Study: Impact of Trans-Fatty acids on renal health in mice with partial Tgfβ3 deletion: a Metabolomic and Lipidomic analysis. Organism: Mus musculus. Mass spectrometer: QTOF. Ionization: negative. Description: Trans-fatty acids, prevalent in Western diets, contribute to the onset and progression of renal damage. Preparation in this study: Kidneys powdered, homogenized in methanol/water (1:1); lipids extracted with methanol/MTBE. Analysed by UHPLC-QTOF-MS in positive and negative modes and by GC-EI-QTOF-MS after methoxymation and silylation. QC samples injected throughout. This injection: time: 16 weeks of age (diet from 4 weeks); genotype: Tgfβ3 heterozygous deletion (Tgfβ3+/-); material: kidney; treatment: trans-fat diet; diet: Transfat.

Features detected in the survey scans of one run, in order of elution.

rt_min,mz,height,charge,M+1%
12.50,877.522,3.1e3,-,-
12.50,915.476,2.3e3,1,53
12.50,739.536,1.9e3,1,40
12.50,983.462,1.3e3,1,70
12.50,1013.497,1.1e3,-,-
12.50,207.975,9.3e2,-,-
12.50,910.478,9.0e2,-,-
12.52,951.527,3.2e3,1,48
12.52,680.058,3.1e3,-,-
12.52,945.510,1.9e3,1,83
12.52,847.490,1.7e3,-,-
12.52,295.993,1.7e3,-,-
12.52,1029.467,1.2e3,1,55
12.52,897.492,1.1e3,-,-
12.54,843.516,3.3e3,1,50
12.54,829.096,2.9e3,-,-
12.54,960.475,2.3e3,1,83
12.54,842.497,1.3e3,-,-
12.54,831.094,1.1e3,-,-
12.54,1051.450,1.1e3,-,-
12.54,831.512,1.1e3,-,-
12.54,568.494,1.0e3,-,-
12.54,889.496,8.6e2,-,-
12.55,239.904,1.2e3,-,-
12.55,598.505,1.1e3,-,-
12.55,292.984,1.1e3,-,-
12.55,1014.498,9.2e2,-,-
12.55,176.952,9.0e2,-,-
12.57,534.021,1.7e3,-,-
12.57,982.457,1.3e3,-,-
12.57,861.545,1.2e3,-,-
12.57,805.525,1.1e3,1,82
12.57,863.538,8.9e2,-,-
12.60,459.004,3.1e3,-,-
12.60,807.506,1.8e3,-,-
12.60,1019.514,1.3e3,-,-
12.60,196.969,1.2e3,-,-
12.62,751.575,1.3e3,-,-
12.62,888.495,9.4e2,-,-
12.64,874.147,1.3e3,-,-
12.64,814.106,1.0e3,1,80
12.64,158.892,9.8e2,-,-
12.65,145.897,9.9e2,-,-
12.65,256.952,9.4e2,-,-
12.67,381.987,2.4e3,-,-
12.67,666.069,8.7e2,-,-
12.69,743.487,1.1e3,-,-
12.70,198.892,8.8e2,-,-
12.72,822.536,1.9e3,1,52
12.74,150.009,8.6e2,-,-
12.79,460.002,2.1e3,-,-
12.79,773.524,1.7e3,-,-
12.79,393.172,1.0e3,-,-
12.79,68.996,9.1e2,-,-
12.79,239.907,8.7e2,-,-
12.80,236.951,1.3e3,-,-
12.82,296.992,8.9e2,-,-
12.85,712.492,3.2e3,1,48
12.87,239.905,9.7e2,-,-
12.89,225.006,1.0e3,-,-
12.94,804.479,1.2e3,-,-
12.94,839.505,1.1e3,-,-
12.94,131.951,9.1e2,-,-
13.02,533.023,2.5e3,-,-
13.02,394.892,1.1e3,-,-
13.02,916.528,1.0e3,1,65
13.02,151.893,9.0e2,-,-
13.02,97.932,8.9e2,-,-
13.07,122.931,1.1e3,-,-
13.07,444.021,1.1e3,-,-
13.07,202.930,1.0e3,-,-
13.07,289.907,8.9e2,-,-
13.09,925.505,1.9e3,1,59
13.09,369.012,1.1e3,-,-
13.09,376.949,1.1e3,-,-
13.10,810.517,1.5e3,1,39
13.10,194.923,8.6e2,-,-
13.12,473.400,1.3e3,1,39
13.12,244.973,9.8e2,-,-
13.14,841.523,3.0e3,1,52
13.14,363.928,9.6e2,-,-
13.14,768.499,8.6e2,-,-
13.15,130.943,1.1e3,-,-
13.17,443.830,8.9e2,-,-
13.19,129.867,1.2e3,-,-
13.20,221.975,1.1e3,-,-
13.20,137.899,9.5e2,-,-
13.20,189.932,9.3e2,-,-
13.20,368.006,9.1e2,-,-
13.20,654.299,8.7e2,-,-
13.22,327.184,1.1e3,-,-
13.22,150.963,8.6e2,-,-
13.22,518.039,8.6e2,-,-
13.24,694.481,1.2e3,-,-
13.25,854.495,1.4e3,1,63
13.27,898.560,3.1e3,-,-
13.27,832.545,1.3e3,-,-
13.30,607.041,2.1e3,-,-
13.30,868.532,2.1e3,-,-
13.30,255.942,1.4e3,-,-
13.30,806.540,1.2e3,1,61
13.32,370.003,2.5e3,-,-
13.32,293.987,2.5e3,-,-
13.32,899.562,1.8e3,1,43
13.34,688.492,3.0e3,-,-
13.34,841.566,1.2e3,-,-
13.34,689.557,9.1e2,-,-
13.35,751.585,1.6e3,-,-
13.35,896.081,9.6e2,-,-
13.39,775.586,1.2e3,-,-
13.39,895.596,1.1e3,-,-
13.39,68.996,1.0e3,-,-
13.40,160.842,1.4e3,-,-
13.40,123.005,1.1e3,-,-
13.40,184.877,8.7e2,-,-
13.42,650.498,2.7e3,-,-
13.42,661.370,1.7e3,-,-
13.42,942.546,1.5e3,1,57
13.42,810.546,1.3e3,-,-
13.42,679.432,1.3e3,-,-
13.42,689.495,1.3e3,-,-
13.42,765.521,1.1e3,-,-
13.44,664.448,2.5e3,1,47
13.44,663.368,1.2e3,-,-
13.44,749.415,1.1e3,-,-
13.45,652.475,2.1e3,1,44
13.47,651.500,1.0e3,-,-
13.49,666.447,1.8e3,-,-
13.49,341.109,1.1e3,-,-
13.50,869.534,2.9e3,-,-
13.50,798.535,1.0e3,-,-
13.54,1112.730,9.6e2,-,-
13.54,1013.518,9.1e2,-,-
13.55,761.575,1.9e3,-,-
13.55,954.102,1.1e3,-,-
13.55,161.894,9.3e2,-,-
13.57,893.086,1.8e3,-,-
13.57,793.512,1.3e3,-,-
13.57,873.158,1.3e3,-,-
13.57,952.106,1.2e3,-,-
13.57,221.969,1.1e3,-,-
13.57,61.989,9.2e2,-,-
13.59,784.548,1.3e3,1,58
13.59,282.011,9.8e2,-,-
13.60,122.931,1.0e3,-,-
13.62,912.517,1.9e3,-,-
13.62,797.532,1.4e3,-,-
13.62,129.879,8.7e2,-,-
13.64,894.083,2.1e3,1,71
13.64,875.149,1.3e3,-,-
13.64,828.508,1.1e3,-,-
13.64,813.492,1.0e3,-,-
13.64,748.519,1.0e3,-,-
13.65,1013.031,1.0e3,1,77
13.65,906.499,8.7e2,-,-
13.67,990.030,2.4e3,2,126
13.67,953.497,1.3e3,1,59
13.67,57.951,1.0e3,-,-
13.67,953.105,9.8e2,-,-
13.67,791.589,8.9e2,-,-
13.69,225.006,1.2e3,-,-
13.69,666.004,1.0e3,-,-
13.70,892.086,2.4e3,-,-
13.70,907.531,2.4e3,1,58
13.70,907.431,1.9e3,-,-
13.70,117.930,1.4e3,-,-
13.70,913.521,1.0e3,-,-
13.70,226.967,9.1e2,-,-
13.70,924.486,8.6e2,-,-
13.70,256.953,8.6e2,-,-
13.72,779.555,2.2e3,-,-
13.72,908.436,2.2e3,1,54
13.72,1013.525,1.3e3,-,-
13.72,922.481,1.2e3,-,-
13.72,281.965,9.3e2,-,-
13.74,760.549,2.9e3,-,-
13.74,98.939,1.5e3,-,-
13.74,717.524,1.3e3,-,-
13.74,976.424,1.2e3,-,-
13.74,201.897,1.1e3,-,-
13.74,966.470,1.0e3,1,86
13.74,137.899,9.8e2,-,-
13.75,1027.507,2.1e3,1,72
13.75,898.484,2.1e3,1,61
13.75,166.866,1.5e3,-,-
13.75,381.232,9.2e2,-,-
13.77,860.534,3.3e3,1,38
13.77,199.900,2.3e3,-,-
13.77,905.111,2.3e3,-,-
13.77,755.078,2.0e3,-,-
13.77,981.514,1.4e3,-,-
13.77,1054.519,1.2e3,1,91
13.77,842.529,1.0e3,-,-
13.79,681.059,1.9e3,-,-
13.79,889.123,1.1e3,1,86
13.80,105.014,2.2e3,-,-
13.80,1045.935,2.0e3,-,-
13.80,840.531,1.9e3,-,-
13.80,1048.498,1.1e3,1,59
13.80,180.919,8.8e2,-,-
